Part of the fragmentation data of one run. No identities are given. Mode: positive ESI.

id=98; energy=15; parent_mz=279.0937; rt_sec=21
Peak m/z;Intensity
58.9613;336
95.0056;94
107.0055;135
118.9599;64
119.0934;50
122.9981;41
128.0630;260
129.0740;61
148.8695;184
154.0760;111
160.0144;342
172.0415;105
174.0562;158
179.0301;44
182.2294;64
201.0458;993
202.0473;190
202.0540;79
202.2267;41
203.8649;53
275.0118;91
279.0962;999

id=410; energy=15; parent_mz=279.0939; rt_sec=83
Peak m/z;Intensity
68.9871;86
106.0669;61
133.0221;163
141.0732;70
147.0387;47
160.8704;44
162.0562;42
171.0356;173
173.0514;91
183.0402;142
201.0470;999
202.0518;133
202.9474;49
203.0582;47
253.2729;135
260.8448;103
279.0964;797

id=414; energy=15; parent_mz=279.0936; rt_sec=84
Peak m/z;Intensity
51.9746;75
80.0409;64
95.0066;46
97.8740;52
122.8777;42
152.0671;95
153.0688;66
154.0786;159
155.0854;64
171.0361;69
173.0485;64
201.0499;853
202.0514;53
244.1013;82
244.2649;88
279.0973;999

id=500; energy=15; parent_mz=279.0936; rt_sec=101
Peak m/z;Intensity
95.0053;155
123.0804;110
128.0638;167
136.0600;85
147.0367;57
154.0792;145
171.0327;60
173.0495;271
174.0562;63
177.0766;95
183.0385;82
185.0414;73
201.0436;399
201.0503;529
201.2069;76
203.7594;88
223.8562;79
244.9961;199
250.7260;66
265.8571;98
279.0964;999

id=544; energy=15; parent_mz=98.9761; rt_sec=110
Peak m/z;Intensity
57.6888;177
67.0965;506
87.2376;999
92.1822;316
94.2791;190

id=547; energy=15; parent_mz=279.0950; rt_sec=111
Peak m/z;Intensity
136.0896;74
171.0345;54
173.0466;47
173.0502;123
183.0403;64
201.0458;999
201.0510;453
202.0462;123
202.0539;82
241.9851;64
250.0612;225
250.9659;74
279.0946;508

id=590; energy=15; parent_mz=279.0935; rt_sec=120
Peak m/z;Intensity
77.0394;81
122.8853;74
133.0211;48
142.9379;50
152.0625;83
171.0306;24
171.0352;76
172.0396;111
173.0513;45
183.0357;33
190.9999;44
201.0431;270
201.0482;375
202.0486;172
279.0947;999

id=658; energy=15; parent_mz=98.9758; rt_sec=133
Peak m/z;Intensity
69.0843;721
87.6170;999

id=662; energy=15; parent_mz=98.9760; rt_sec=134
Peak m/z;Intensity
87.5847;410
95.1876;999

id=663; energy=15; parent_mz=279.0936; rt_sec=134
Peak m/z;Intensity
98.9776;47
125.9514;112
128.8756;43
145.0226;149
149.8256;42
152.0640;44
154.0771;118
170.0290;62
171.0368;141
183.0356;82
201.0469;999
201.1170;42
202.0489;138
240.9920;44
277.2417;78
279.0973;928

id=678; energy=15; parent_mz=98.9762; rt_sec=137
Peak m/z;Intensity
77.0836;430
79.4125;999
88.8145;771
93.2234;885

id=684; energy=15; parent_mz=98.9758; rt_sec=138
Peak m/z;Intensity
52.1733;380
63.2795;298
67.5587;176
76.1836;276
81.8063;329
92.2581;999
93.7403;617

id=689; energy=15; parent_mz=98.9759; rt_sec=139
Peak m/z;Intensity
80.1503;999

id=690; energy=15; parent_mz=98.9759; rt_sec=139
Peak m/z;Intensity
85.3649;999

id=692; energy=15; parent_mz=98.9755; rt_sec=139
Peak m/z;Intensity
59.3354;611
64.0031;328
65.5139;999
80.3967;984
81.5660;224
95.9252;224

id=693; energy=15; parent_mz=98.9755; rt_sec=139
Peak m/z;Intensity
66.4760;999

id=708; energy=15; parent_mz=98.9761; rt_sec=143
Peak m/z;Intensity
53.2354;999
56.7859;475
59.6626;624
69.2315;500
81.0810;400

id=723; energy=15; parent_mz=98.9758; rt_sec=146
Peak m/z;Intensity
76.7043;999

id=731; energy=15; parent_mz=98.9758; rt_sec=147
Peak m/z;Intensity
54.6560;999
63.4378;489
73.4651;979
82.3280;285

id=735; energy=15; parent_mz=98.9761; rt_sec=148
Peak m/z;Intensity
76.0568;437
82.4103;706
82.9080;999

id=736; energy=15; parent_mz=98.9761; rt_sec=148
Peak m/z;Intensity
84.9170;999

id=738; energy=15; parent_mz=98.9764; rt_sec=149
Peak m/z;Intensity
60.1600;999
63.8383;395
74.6360;239
94.3331;418

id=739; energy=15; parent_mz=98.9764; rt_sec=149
Peak m/z;Intensity
55.6644;999

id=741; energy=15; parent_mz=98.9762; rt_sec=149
Peak m/z;Intensity
62.3914;999
65.5241;444
65.8699;863
74.0637;910

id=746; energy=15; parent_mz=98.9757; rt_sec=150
Peak m/z;Intensity
75.5915;415
96.9550;999

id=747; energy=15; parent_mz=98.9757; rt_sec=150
Peak m/z;Intensity
73.8872;999

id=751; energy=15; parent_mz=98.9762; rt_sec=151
Peak m/z;Intensity
52.0652;266
68.3862;999
92.4358;719
96.7828;440

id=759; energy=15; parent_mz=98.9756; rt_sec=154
Peak m/z;Intensity
73.6816;749
86.2884;999
87.3031;840
93.1162;477

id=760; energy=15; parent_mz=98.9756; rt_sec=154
Peak m/z;Intensity
88.0018;999

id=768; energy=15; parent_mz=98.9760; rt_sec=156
Peak m/z;Intensity
60.8215;322
87.8500;999

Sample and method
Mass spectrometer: Waters SYNAPT G2-S
